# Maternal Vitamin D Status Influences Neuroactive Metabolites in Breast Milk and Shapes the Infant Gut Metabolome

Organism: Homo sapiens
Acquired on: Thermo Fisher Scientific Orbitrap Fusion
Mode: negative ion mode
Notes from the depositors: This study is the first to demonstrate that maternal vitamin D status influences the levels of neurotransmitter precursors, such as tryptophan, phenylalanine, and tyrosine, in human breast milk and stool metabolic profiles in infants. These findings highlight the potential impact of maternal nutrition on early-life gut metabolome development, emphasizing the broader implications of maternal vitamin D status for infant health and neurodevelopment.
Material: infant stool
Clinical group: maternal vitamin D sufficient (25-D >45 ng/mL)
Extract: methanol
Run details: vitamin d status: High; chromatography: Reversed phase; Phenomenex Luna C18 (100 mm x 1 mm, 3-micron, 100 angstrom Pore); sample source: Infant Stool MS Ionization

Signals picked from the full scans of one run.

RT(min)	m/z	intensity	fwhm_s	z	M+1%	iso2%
9.69	129.0557	9.2e4	4	-	-	-
9.70	144.0666	6.4e4	30	-	-	-
9.70	117.0192	6.3e4	5	-	-	-
9.71	145.9308	9.1e4	10	-	-	-
9.71	117.9286	3.4e4	5	-	-	-
9.75	166.0146	4.3e4	11	-	-	-
9.75	112.9855	4.2e4	4	-	-	-
9.75	117.0556	2.3e4	20	-	-	-
9.78	307.8559	5.9e4	114	-	-	-
9.79	131.0713	3.6e4	3	-	-	-
9.79	117.9286	3.4e4	5	-	-	-
9.79	115.0400	2.5e4	3	-	-	-
9.80	121.0294	4.0e4	3	-	-	-
9.81	190.9285	1.1e5	5	-	-	-
9.81	129.0557	9.2e4	7	-	-	-
9.82	117.0556	2.1e4	5	-	-	-
9.82	166.0146	5.0e4	5	1	10	-
9.82	131.0713	3.8e4	4	-	-	-
9.84	122.0247	2.2e4	55	-	-	-
9.85	146.9386	6.4e4	5	1	5	-
9.85	158.0823	1.3e5	7	-	-	-
9.85	145.0506	4.2e4	4	-	-	-
9.86	112.9855	3.8e4	4	-	-	-
9.88	131.0713	3.7e4	2	-	-	-
9.88	117.0192	6.1e4	12	-	-	-
9.89	277.0863	5.0e4	23	1	15	-
9.89	115.0400	2.5e4	3	-	-	-
9.90	129.0557	9.5e4	6	-	-	-
9.91	117.9286	3.3e4	5	-	-	-
9.92	121.0294	3.9e4	2	-	-	-
9.92	131.0713	3.8e4	5	-	-	-
9.94	158.0823	1.3e5	4	-	-	-
9.94	144.0666	6.5e4	2	-	-	-
9.95	166.0146	5.5e4	11	-	-	-
9.95	202.0844	2.0e4	11	-	-	-
9.96	158.0823	1.2e5	1	-	-	-
9.96	145.0506	4.1e4	7	-	-	-
9.97	112.9855	3.9e4	5	-	-	-
9.98	202.0850	2.0e4	18	-	-	-
9.99	173.0819	5.4e4	25	-	-	-
10.00	129.0558	8.3e4	4	-	-	-
10.03	129.0557	1.0e5	8	-	-	-
10.03	144.0666	6.7e4	13	-	-	-
10.03	146.9386	6.4e4	9	-	-	-
10.03	131.0713	3.9e4	6	-	-	-
10.04	177.0405	2.9e4	78	-	-	-
10.06	207.9312	1.0e5	14	-	-	-
10.06	166.0146	4.7e4	3	-	-	-
10.06	117.9286	3.5e4	6	-	-	-
10.06	202.0715	2.0e4	11	-	-	-
10.07	121.0294	4.3e4	10	-	-	-
10.07	103.0400	2.4e4	29	-	-	-
10.07	145.0506	3.6e4	4	-	-	-
10.10	207.9311	9.2e4	2	-	-	-
10.10	117.9286	3.5e4	2	-	-	-
10.13	166.0146	4.0e4	12	-	-	-
10.13	117.9286	3.4e4	3	-	-	-
10.14	129.0557	9.2e4	1	-	-	-
10.14	112.9855	3.8e4	10	-	-	-
10.16	145.9308	9.4e4	4	1	4	-
10.16	117.9286	3.9e4	3	-	-	-
10.17	129.0557	9.1e4	3	-	-	-
10.18	145.0506	3.8e4	10	-	-	-
10.21	144.0666	6.6e4	6	-	-	-
10.21	115.0400	2.7e4	7	-	-	-
10.22	129.0557	9.5e4	3	-	-	-
10.23	121.0294	4.3e4	13	-	-	-
10.23	490.2042	3.4e4	21	-	-	-
10.27	117.9286	3.7e4	5	-	-	-
10.27	158.0824	1.2e5	4	-	-	-
10.27	146.9386	6.1e4	28	1	3	-
10.27	202.0714	2.2e4	10	-	-	-
10.29	144.0666	6.3e4	9	-	-	-
10.30	129.0557	9.2e4	4	-	-	-
10.35	188.0928	8.0e4	16	1	9	-
10.35	267.0736	3.9e4	14	-	-	-
10.36	131.0713	4.0e4	21	-	-	-
10.37	145.9308	9.7e4	13	-	-	-
10.37	129.0557	9.4e4	5	-	-	-
10.37	407.1426	9.2e4	12	1	19	10
10.37	117.0192	6.5e4	29	-	-	-
10.37	566.2198	2.0e4	18	-	-	-
10.38	121.0294	4.5e4	7	-	-	-
10.39	112.9855	4.1e4	4	-	-	-
10.41	117.0556	2.2e4	12	-	-	-
10.42	103.0400	2.2e4	13	-	-	-
10.44	129.0556	8.9e4	2	-	-	-
10.44	121.0294	4.2e4	3	-	-	-
10.46	144.0666	5.7e4	4	-	-	-
10.47	129.0557	1.0e5	2	-	-	-
10.47	117.9286	3.6e4	5	-	-	-
10.47	115.0400	2.5e4	3	-	-	-
10.50	162.9824	3.5e4	190	-	-	-
10.52	115.0400	2.3e4	4	-	-	-
10.52	112.9855	4.0e4	4	-	-	-
10.52	145.0506	3.8e4	16	-	-	-
10.53	144.0666	5.8e4	5	-	-	-
10.54	117.9286	3.6e4	3	-	-	-
10.55	229.1558	4.8e4	14	-	-	-
10.55	257.0780	2.3e4	11	1	14	-
